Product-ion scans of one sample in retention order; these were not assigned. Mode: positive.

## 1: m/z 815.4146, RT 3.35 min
Less abundant, 5-20%: 797.374, 773.614, 639.330, 584.826, 511.267, 426.219, 385.272, 356.203, 226.116, 226.086, 198.108, 129.099, 101.067
Abundant, above 20% of base peak: 815.424

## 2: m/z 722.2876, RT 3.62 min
Less abundant, 5-20%: 720.403, 689.830, 665.380, 474.245, 374.177, 373.100, 336.115, 279.103, 248.108, 248.086, 187.104, 136.077, 133.059
Abundant, above 20% of base peak: 372.098

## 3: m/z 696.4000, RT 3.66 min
Less abundant, 5-20%: 445.230, 264.129, 257.136, 256.142, 255.145, 228.111, 187.070, 160.039, 154.191, 129.121, 115.090, 110.071, 101.109
Abundant, above 20% of base peak: 696.397

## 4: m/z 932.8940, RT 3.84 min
Less abundant, 5-20%: 796.343, 769.328, 582.267, 503.305, 502.287, 430.269, 245.184, 187.108, 86.099
Abundant, above 20% of base peak: 770.350, 516.307, 429.270, 415.249, 339.166

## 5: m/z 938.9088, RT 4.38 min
Less abundant, 5-20%: 816.410, 702.813, 701.254, 699.237, 585.229, 442.303, 428.742, 293.100, 232.176, 187.101
Abundant, above 20% of base peak: 441.307, 282.211, 231.170, 211.143

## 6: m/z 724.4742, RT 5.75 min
Less abundant, 5-20%: 582.894, 524.340, 438.196, 406.738, 396.108, 380.212, 310.269, 292.978, 184.073, 166.062, 133.082, 130.108, 120.078
Abundant, above 20% of base peak: 437.192

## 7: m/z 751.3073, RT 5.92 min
Less abundant, 5-20%: 577.317, 454.859, 437.243, 401.237, 336.115, 330.041, 307.172, 232.146, 203.103, 160.104, 129.099
Abundant, above 20% of base peak: 438.198, 437.194, 337.104

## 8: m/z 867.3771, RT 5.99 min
Less abundant, 5-20%: 795.709, 509.394, 456.170, 454.173, 443.810, 438.193, 437.190, 409.174, 400.962, 363.211, 209.073, 201.119
Abundant, above 20% of base peak: 455.173, 453.167

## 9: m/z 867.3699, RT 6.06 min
Less abundant, 5-20%: 456.172, 455.164
Abundant, above 20% of base peak: 454.171, 453.167

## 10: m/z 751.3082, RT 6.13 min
Less abundant, 5-20%: 617.127, 490.284, 438.198, 385.033, 353.229, 339.112, 337.107, 205.082, 187.142, 162.052, 136.074, 110.069, 104.103
Abundant, above 20% of base peak: 437.191

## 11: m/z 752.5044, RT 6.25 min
Less abundant, 5-20%: 513.995, 439.207, 438.196, 338.304, 338.152, 338.108, 337.143, 249.153, 212.096, 159.077, 135.115, 120.091
Abundant, above 20% of base peak: 437.193, 337.102

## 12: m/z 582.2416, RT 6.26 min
Less abundant, 5-20%: 438.249, 437.266, 434.276, 415.161, 377.183, 360.927, 301.049, 218.869, 188.073, 187.055, 166.113, 155.943
Abundant, above 20% of base peak: 438.201, 437.193

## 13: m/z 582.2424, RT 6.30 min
Less abundant, 5-20%: 516.309, 480.243, 438.195, 418.001, 377.090, 337.095, 332.947, 332.080, 293.073, 268.202, 168.048, 149.067, 135.103
Abundant, above 20% of base peak: 437.190

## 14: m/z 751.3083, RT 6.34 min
Less abundant, 5-20%: 693.025, 439.200, 438.199, 339.930, 339.303, 338.298, 338.155, 338.108, 337.146, 258.142, 240.115, 184.075
Abundant, above 20% of base peak: 437.193, 337.102

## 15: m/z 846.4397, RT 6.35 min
Less abundant, 5-20%: 438.198, 416.212, 415.210, 119.085
Abundant, above 20% of base peak: 437.191

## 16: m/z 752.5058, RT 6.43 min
Low abundance, below 5%: 349.374, 213.241
Less abundant, 5-20%: 439.194, 339.303, 338.105, 337.105, 135.025
Abundant, above 20% of base peak: 438.193, 437.192, 338.302

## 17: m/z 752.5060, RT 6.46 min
Less abundant, 5-20%: 575.150, 439.202, 437.250, 424.976, 340.305, 227.178, 222.872, 165.156, 105.114
Abundant, above 20% of base peak: 438.195, 437.195, 339.304, 338.303, 337.103

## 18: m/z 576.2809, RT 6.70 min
Less abundant, 5-20%: 461.253, 460.255, 415.218, 373.743, 358.894, 203.006, 201.119, 184.073, 146.982, 105.110
Abundant, above 20% of base peak: 518.321, 459.249, 371.158, 104.106

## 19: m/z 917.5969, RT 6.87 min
Less abundant, 5-20%: 546.349, 545.346, 267.284, 142.029, 104.111
Abundant, above 20% of base peak: 544.338, 483.262, 482.361, 482.260, 481.307, 480.307, 462.299, 438.298, 284.292

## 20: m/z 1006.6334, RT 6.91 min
Less abundant, 5-20%: 545.344, 544.339, 529.249, 524.364, 524.259, 518.311, 502.336, 485.265, 480.513, 480.339, 184.074, 104.108
Abundant, above 20% of base peak: 523.359, 522.354

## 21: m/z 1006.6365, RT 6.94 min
Less abundant, 5-20%: 545.338, 544.366, 541.248, 522.433, 518.316, 226.065, 215.167, 202.030, 120.083
Abundant, above 20% of base peak: 823.435, 544.331, 523.362, 522.355, 104.105

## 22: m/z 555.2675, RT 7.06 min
Less abundant, 5-20%: 552.190, 465.213, 371.163, 348.130, 331.006, 329.965, 302.075, 261.117, 199.980, 180.966, 157.092
Abundant, above 20% of base peak: 464.216, 463.215, 198.974

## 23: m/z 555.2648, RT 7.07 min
Less abundant, 5-20%: 465.275, 369.271, 368.287, 343.232, 317.220, 216.980, 204.980, 199.984, 192.960, 142.091
Abundant, above 20% of base peak: 555.265, 464.218, 463.221, 198.975

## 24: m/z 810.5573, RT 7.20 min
Less abundant, 5-20%: 810.555, 721.257, 635.366, 605.539, 443.283, 339.280, 328.302, 291.234, 212.035, 211.136, 133.084, 59.026, 52.907
Abundant, above 20% of base peak: 184.072

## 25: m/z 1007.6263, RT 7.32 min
Less abundant, 5-20%: 578.803, 484.327, 481.699, 184.072, 104.110, 88.037
Abundant, above 20% of base peak: 527.293, 526.292, 524.371, 483.324, 482.320, 464.312, 342.305, 341.302

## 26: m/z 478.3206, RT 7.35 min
Low abundance, below 5%: 434.209, 405.220, 363.181, 230.945
Less abundant, 5-20%: 449.284, 435.254, 434.263, 367.014, 329.199, 324.355, 310.307, 226.980
Abundant, above 20% of base peak: 478.319, 341.302

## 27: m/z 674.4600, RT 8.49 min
Less abundant, 5-20%: 546.313, 545.298, 527.302, 489.248, 471.238, 415.180, 309.731
Abundant, above 20% of base peak: 528.296, 433.182, 379.247, 324.182, 323.184, 267.122, 184.074

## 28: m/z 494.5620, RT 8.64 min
Less abundant, 5-20%: 364.168, 307.108, 271.322, 270.316, 253.053, 251.046, 184.065, 129.893, 124.934, 107.966, 104.106
Abundant, above 20% of base peak: 494.565, 363.166, 308.115

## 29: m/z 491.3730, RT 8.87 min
Abundant, above 20% of base peak: 410.186, 385.248, 364.167, 254.193, 243.153, 221.134, 177.110, 157.087, 131.071, 124.077, 111.116, 102.065, 89.058, 87.044

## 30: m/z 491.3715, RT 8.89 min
Abundant, above 20% of base peak: 489.356, 446.292, 419.223, 413.300, 365.296, 364.169, 363.165, 251.172, 243.143, 168.107, 155.095, 146.098, 145.996, 133.085

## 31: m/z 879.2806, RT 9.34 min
Less abundant, 5-20%: 475.099, 474.104, 184.073
Abundant, above 20% of base peak: 473.101, 472.106, 471.105

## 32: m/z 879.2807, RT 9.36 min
Low abundance, below 5%: 876.672, 808.570
Less abundant, 5-20%: 475.099, 474.108, 472.105
Abundant, above 20% of base peak: 473.103, 471.105, 184.071

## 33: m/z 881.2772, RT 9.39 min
Less abundant, 5-20%: 879.689, 766.591, 707.506, 615.515, 577.529, 475.103, 470.207, 305.978, 283.013, 184.074
Abundant, above 20% of base peak: 474.101, 473.100, 472.106, 471.105

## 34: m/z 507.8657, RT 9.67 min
Less abundant, 5-20%: 438.224, 309.189, 190.126, 186.118, 124.080
Abundant, above 20% of base peak: 377.208, 221.136, 188.103, 177.112, 144.077, 134.087, 133.084, 131.071, 89.056

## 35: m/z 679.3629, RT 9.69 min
Less abundant, 5-20%: 677.522, 336.177
Abundant, above 20% of base peak: 643.289, 622.314, 621.310, 565.249, 510.195, 509.187, 397.055, 335.178, 279.113, 271.205, 223.052, 159.079

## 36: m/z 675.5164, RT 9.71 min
Low abundance, below 5%: 377.338, 337.275, 324.134, 322.246, 184.080, 162.141, 135.032, 122.163, 115.080, 79.055
Less abundant, 5-20%: 378.268, 377.267, 321.242
Abundant, above 20% of base peak: 675.517

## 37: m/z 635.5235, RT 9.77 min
Less abundant, 5-20%: 622.315, 566.252, 510.180, 335.178, 297.126, 223.053, 215.145, 184.076
Abundant, above 20% of base peak: 621.309, 565.250, 509.184, 453.123, 279.113, 271.206

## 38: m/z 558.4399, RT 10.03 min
Less abundant, 5-20%: 484.400, 336.946, 316.068, 310.841
Abundant, above 20% of base peak: 558.438, 509.000, 505.906, 502.362, 413.288, 282.268, 251.097, 206.089, 140.145, 90.978

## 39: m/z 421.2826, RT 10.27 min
Less abundant, 5-20%: 363.200, 350.207, 321.156, 276.096, 254.142, 254.063, 252.084, 207.014, 203.894, 135.003, 104.011, 87.975
Abundant, above 20% of base peak: 251.081, 149.020

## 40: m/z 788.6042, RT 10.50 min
Less abundant, 5-20%: 605.546, 358.962, 356.192, 342.773, 255.981, 185.074, 178.125, 146.988, 136.096, 125.000, 123.119, 89.043, 80.951
Abundant, above 20% of base peak: 184.074

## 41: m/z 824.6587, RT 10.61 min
Less abundant, 5-20%: 824.657, 822.631, 697.476, 449.107, 444.821, 356.725, 319.257, 206.889, 176.064
Abundant, above 20% of base peak: 771.586, 599.514, 491.375, 245.226, 184.073

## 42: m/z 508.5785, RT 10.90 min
Less abundant, 5-20%: 506.414, 436.486, 431.029, 429.367, 371.164, 297.243, 268.854, 254.281, 216.921, 190.016, 187.033, 184.889, 134.999
Abundant, above 20% of base peak: 508.577

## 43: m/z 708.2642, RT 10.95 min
Less abundant, 5-20%: 705.456, 688.242, 687.245, 670.236, 668.238, 659.447, 651.200, 433.119, 310.312, 295.899, 162.050
Abundant, above 20% of base peak: 685.252, 669.232, 667.236

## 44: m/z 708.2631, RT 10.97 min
Less abundant, 5-20%: 685.370, 685.253, 664.467, 559.531, 412.852, 349.936, 255.091, 243.938, 226.957
Abundant, above 20% of base peak: 708.262, 670.234, 669.238, 668.241, 667.238

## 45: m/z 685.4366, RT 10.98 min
Less abundant, 5-20%: 436.205, 415.790, 412.323, 371.948, 288.123, 263.065, 229.142, 196.865, 178.117, 168.036, 154.972, 119.087
Abundant, above 20% of base peak: 685.438, 216.918

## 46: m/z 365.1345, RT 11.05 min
Abundant, above 20% of base peak: 347.181, 281.173, 233.076, 226.965, 215.147, 209.113, 195.987, 176.063, 175.126, 162.995, 160.122, 159.047, 115.851

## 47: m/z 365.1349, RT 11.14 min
Abundant, above 20% of base peak: 345.194, 310.112, 291.127, 231.054, 226.941, 212.070, 198.111, 197.083, 184.889, 172.891, 164.922, 158.967, 143.093, 90.977

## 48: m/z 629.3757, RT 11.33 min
Less abundant, 5-20%: 627.604, 444.071, 390.893, 384.154, 251.936, 216.922, 205.949, 203.177, 156.993, 138.068, 124.041, 90.976
Abundant, above 20% of base peak: 629.375, 626.597

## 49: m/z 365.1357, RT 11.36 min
Abundant, above 20% of base peak: 323.172, 295.027, 284.782, 279.157, 224.079, 206.906, 203.058, 184.168, 163.011, 158.974, 107.059, 87.974, 82.950, 80.951

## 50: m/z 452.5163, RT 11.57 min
Less abundant, 5-20%: 384.181, 317.129, 241.158, 204.920, 187.035, 162.051, 137.070, 133.090, 117.055, 90.975, 87.046, 82.944, 81.060
Abundant, above 20% of base peak: 452.518

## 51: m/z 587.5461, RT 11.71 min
Less abundant, 5-20%: 521.013, 408.954, 403.190, 290.943, 218.916, 216.923, 197.074, 191.037, 184.997, 158.968, 140.816, 110.073, 80.954
Abundant, above 20% of base peak: 587.547

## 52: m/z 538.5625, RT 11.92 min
Less abundant, 5-20%: 536.580, 511.505, 351.308, 281.293, 216.920, 176.066, 158.966, 135.003, 90.979, 89.056, 80.947
Abundant, above 20% of base peak: 299.304, 283.279, 282.278

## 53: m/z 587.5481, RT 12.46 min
Less abundant, 5-20%: 585.547, 295.020, 245.079, 234.028, 226.953, 223.865, 222.949, 216.920, 208.891, 158.963, 155.964, 133.994, 107.968
Abundant, above 20% of base peak: 587.546

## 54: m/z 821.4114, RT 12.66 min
Less abundant, 5-20%: 687.451, 389.247, 184.889, 163.096, 162.102, 161.105, 160.088, 157.105, 156.991, 156.112, 155.123, 140.890
Abundant, above 20% of base peak: 686.439, 685.435

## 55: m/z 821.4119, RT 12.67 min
Less abundant, 5-20%: 696.522, 337.958, 302.017, 162.101, 157.145, 156.146, 156.100
Abundant, above 20% of base peak: 686.438, 685.436, 298.974, 226.949, 184.073, 158.095, 155.117

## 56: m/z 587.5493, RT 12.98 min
Less abundant, 5-20%: 574.183, 345.095, 338.948, 281.250, 281.027, 199.100, 196.868, 190.022, 112.118, 82.948
Abundant, above 20% of base peak: 587.547, 459.319, 158.962, 90.977

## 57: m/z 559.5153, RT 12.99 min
Less abundant, 5-20%: 361.781, 257.948, 244.845, 211.096, 205.051, 190.021, 184.883, 150.106, 90.977, 82.953
Abundant, above 20% of base peak: 559.517, 226.949, 216.924, 158.965

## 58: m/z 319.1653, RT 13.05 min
Less abundant, 5-20%: 303.144, 287.114, 254.161, 238.114, 237.112, 215.086, 213.117, 212.103, 209.104, 198.072, 196.165, 97.100, 84.078
Abundant, above 20% of base peak: 319.163

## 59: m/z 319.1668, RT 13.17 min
Less abundant, 5-20%: 278.136, 261.116, 237.116, 206.092, 204.096, 199.078, 189.112, 175.123, 174.059, 103.877
Abundant, above 20% of base peak: 319.166, 262.110, 213.114, 212.104

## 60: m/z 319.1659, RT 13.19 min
Less abundant, 5-20%: 302.151, 238.108, 235.100, 221.092, 197.088, 184.886, 166.118, 136.091, 107.056, 80.050
Abundant, above 20% of base peak: 319.164, 278.141, 237.114, 213.112

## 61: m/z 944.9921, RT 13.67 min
Abundant, above 20% of base peak: 944.994, 900.920, 827.821, 820.613, 811.544, 745.807, 736.984, 704.606, 483.844, 342.114, 324.964, 296.753, 261.085, 166.047

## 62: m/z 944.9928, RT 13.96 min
Abundant, above 20% of base peak: 944.988, 922.022, 909.749, 829.149, 785.703, 768.442, 719.992, 531.951, 465.001, 447.007, 178.844, 154.058, 132.997, 111.003

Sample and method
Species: Homo sapiens
Mass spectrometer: maXis
Sample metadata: material: sputum; method: C18 reversed-phase, positive ESI, maXis qTOF
Dataset: Cross Sectional CF Sputum Samples
MassIVE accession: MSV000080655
